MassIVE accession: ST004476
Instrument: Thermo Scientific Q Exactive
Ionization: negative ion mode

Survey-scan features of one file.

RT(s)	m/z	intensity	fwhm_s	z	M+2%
449	94.965	5.3e5	30	-	-
449	309.043	4.8e5	4	1	40
449	258.055	3.3e5	7	-	-
449	224.067	2.3e5	7	-	-
449	294.032	2.1e5	7	-	-
449	175.001	2.0e5	38	-	-
449	115.007	2.6e5	225	-	-
449	230.025	1.9e5	7	-	-
449	192.030	1.5e5	11	-	-
449	304.149	1.2e5	10	-	-
450	135.051	4.0e5	19	-	-
450	131.035	3.7e5	19	-	-
450	121.031	1.7e5	17	-	-
450	226.012	6.7e5	10	-	-
450	228.028	5.5e5	8	-	-
450	228.009	2.2e5	10	-	-
450	109.041	2.0e5	199	-	-
450	111.009	1.9e5	22	-	-
450	194.046	1.5e5	9	-	-
450	112.988	1.3e5	11	-	-
450	145.015	1.2e5	1	-	-
450	210.983	3.2e5	11	-	-
450	149.045	2.3e5	17	-	-
451	136.892	9.7e5	17	-	-
451	266.089	6.5e5	11	-	-
451	126.905	5.2e5	65	-	-
451	135.895	3.6e5	17	-	-
451	330.089	3.0e5	8	1	-
451	117.019	2.6e5	73	-	-
451	173.009	2.4e5	13	-	-
451	150.886	1.6e5	17	-	-
451	146.025	1.4e5	90	-	-
451	177.040	7.1e5	16	1	-
451	237.061	4.8e5	16	-	-
451	155.865	3.1e5	9	-	-
451	148.040	1.8e5	22	-	-
451	208.986	8.3e5	12	-	-
451	201.802	6.8e5	5	-	-
451	153.868	4.4e5	9	-	-
451	113.024	3.9e5	19	-	-
451	158.846	3.4e5	3	-	-
451	193.815	3.3e5	9	-	-
451	166.833	2.3e5	2	-	-
451	232.975	2.0e5	2	-	-
451	174.839	1.7e5	5	-	-
451	172.842	1.7e5	5	-	-
451	152.884	1.4e5	15	-	-
451	141.868	1.3e5	21	-	-
452	303.146	7.7e5	10	-	-
452	72.009	3.1e5	73	-	-
452	122.025	1.3e5	196	-	-
452	106.041	7.9e5	8	-	-
452	71.013	3.3e5	44	-	-
452	86.025	2.3e5	138	-	-
452	107.036	1.5e5	14	-	-
452	240.036	9.0e5	23	-	-
452	129.092	3.5e5	77	-	-
452	83.025	3.2e5	53	-	-
452	132.900	1.9e5	16	-	-
453	145.016	1.3e5	4	-	-
453	255.047	1.5e5	9	-	-
453	115.076	7.8e5	324	-	-
454	87.045	6.3e5	79	-	-
454	319.140	2.5e5	17	-	-
454	253.031	1.7e5	36	-	-
454	87.009	7.2e5	94	-	-
454	96.962	1.8e5	3	-	-
454	105.046	1.5e5	18	-	-
454	101.061	8.8e5	197	-	-
455	254.015	8.1e5	95	-	-
456	119.947	8.1e5	49	-	-
457	121.944	3.0e5	44	-	-
457	96.962	1.5e5	4	-	-
458	236.005	2.2e5	35	-	-
459	96.962	1.3e5	7	-	-
460	139.984	4.6e5	15	-	-
461	632.301	2.1e5	11	1	-
462	179.038	7.0e5	90	-	-
463	193.013	1.9e5	15	-	-
463	119.017	9.2e5	86	-	-
464	187.861	5.5e5	21	-	-
464	189.858	3.5e5	22	-	-
464	129.019	7.8e5	22	-	-
465	435.152	1.8e5	14	1	-
465	255.088	1.6e5	14	-	-
465	97.004	1.4e5	16	-	-
466	114.031	2.1e5	17	-	-
466	220.032	2.3e5	16	-	-
466	121.031	1.7e5	7	-	-
468	351.102	1.3e5	14	-	-
469	307.112	5.0e5	19	-	-
469	141.071	1.2e5	11	-	-
469	130.051	4.4e5	13	1	-
469	140.963	1.3e5	7	-	-
471	89.051	1.2e5	7	-	-
473	140.963	1.3e5	4	-	-
473	185.043	1.5e5	13	-	-
474	141.070	1.4e5	6	-	-
478	127.001	2.4e5	80	-	-
479	155.009	1.7e5	22	-	-
483	141.071	1.4e5	10	-	-
484	140.964	1.4e5	5	-	-
485	141.070	1.4e5	5	-	-
490	195.811	8.3e5	1	-	-
490	160.842	8.2e5	1	-	-
490	162.839	8.0e5	1	-	-
490	199.805	5.4e5	1	-	-
490	187.861	3.9e5	2	-	-
490	164.836	2.8e5	1	-	-
490	189.858	2.5e5	2	-	-
490	151.026	4.2e5	9	-	-
490	141.070	1.6e5	12	-	-
492	140.964	1.6e5	4	-	-
493	276.061	1.3e5	10	-	-
494	254.080	6.6e5	10	-	-
494	195.811	5.5e5	2	-	-
494	160.842	5.3e5	2	-	-
494	162.839	4.9e5	2	-	-
494	220.107	1.4e5	10	-	-
494	303.081	2.2e5	9	-	-
494	300.106	1.7e5	11	-	-
494	437.214	1.4e5	8	1	-
495	256.077	2.2e5	9	1	-
495	121.031	1.7e5	2	-	-
495	146.082	2.0e5	11	-	-
498	162.042	6.5e5	21	-	-
502	140.963	1.7e5	14	-	-
505	267.073	1.9e5	22	-	-
507	141.072	1.5e5	5	-	-
508	164.003	1.4e5	4	-	-
509	141.070	1.7e5	4	-	-
509	164.139	1.5e5	4	-	-
509	123.989	3.7e5	63	-	-
510	147.045	5.9e5	5	-	-
510	140.964	1.7e5	4	-	-
512	141.070	1.8e5	14	-	-
512	143.991	1.3e5	56	-	-
513	162.042	3.2e5	18	-	-
513	137.036	1.8e5	34	-	-
513	160.061	5.5e5	11	1	5
514	152.996	1.7e5	11	-	-
515	130.051	5.4e5	12	1	-
515	118.005	3.6e5	77	-	-
517	95.025	2.3e5	156	-	-
518	72.009	2.9e5	2	-	-
519	285.085	1.9e5	19	-	-
519	74.024	1.9e5	14	-	-
520	223.020	2.3e5	60	-	-
521	164.003	3.9e5	5	-	-
521	106.041	9.2e5	3	-	-
521	72.009	2.9e5	3	-	-
522	118.005	3.9e5	60	-	-
522	156.991	9.5e5	177	-	-
522	116.051	2.6e5	20	-	-
523	158.061	4.4e5	21	-	-
523	236.992	2.1e5	65	-	-
524	164.138	4.4e5	2	1	-
524	166.078	2.0e5	30	1	-
524	249.049	1.3e5	14	-	-
524	306.083	3.0e5	18	1	15
525	246.074	8.6e5	19	1	-
525	340.033	1.7e5	20	-	-
525	141.072	1.4e5	3	-	-
525	260.059	1.4e5	22	-	-
525	87.045	4.2e5	4	-	-
525	203.029	1.6e5	44	-	-
525	121.031	2.0e5	21	-	-
525	140.962	1.6e5	3	-	-
525	148.048	1.5e5	22	-	-
526	125.900	3.2e5	17	-	-
526	165.069	2.5e5	24	-	-
526	143.021	2.2e5	79	-	-
526	151.040	1.4e5	348	-	-
526	142.020	9.8e5	91	-	-
526	202.026	8.6e5	48	-	-
527	72.009	2.8e5	3	-	-
527	92.975	5.4e5	88	-	-
527	164.138	4.3e5	1	1	-
527	87.045	4.1e5	2	-	-
527	234.975	2.2e5	64	-	-
527	204.064	1.9e5	20	-	-
527	136.863	1.6e5	48	-	-
528	217.003	9.9e5	48	-	-
528	166.075	1.9e5	20	-	-
529	88.004	2.3e5	136	-	-
529	72.009	2.9e5	2	-	-
529	122.033	2.3e5	522	-	-
529	141.070	1.8e5	3	-	-
529	283.029	1.7e5	45	-	-
529	164.007	1.3e5	2	-	-
531	134.865	3.3e5	45	-	-
532	72.009	2.8e5	2	-	-
532	114.936	1.6e5	22	-	-
532	127.897	1.5e5	30	-	-
532	132.868	5.5e5	47	-	-
533	100.004	3.3e5	109	-	-
533	213.012	2.1e5	9	-	-
533	144.030	3.4e5	18	-	-
533	126.020	1.8e5	18	-	-
533	111.020	1.4e5	1	-	-
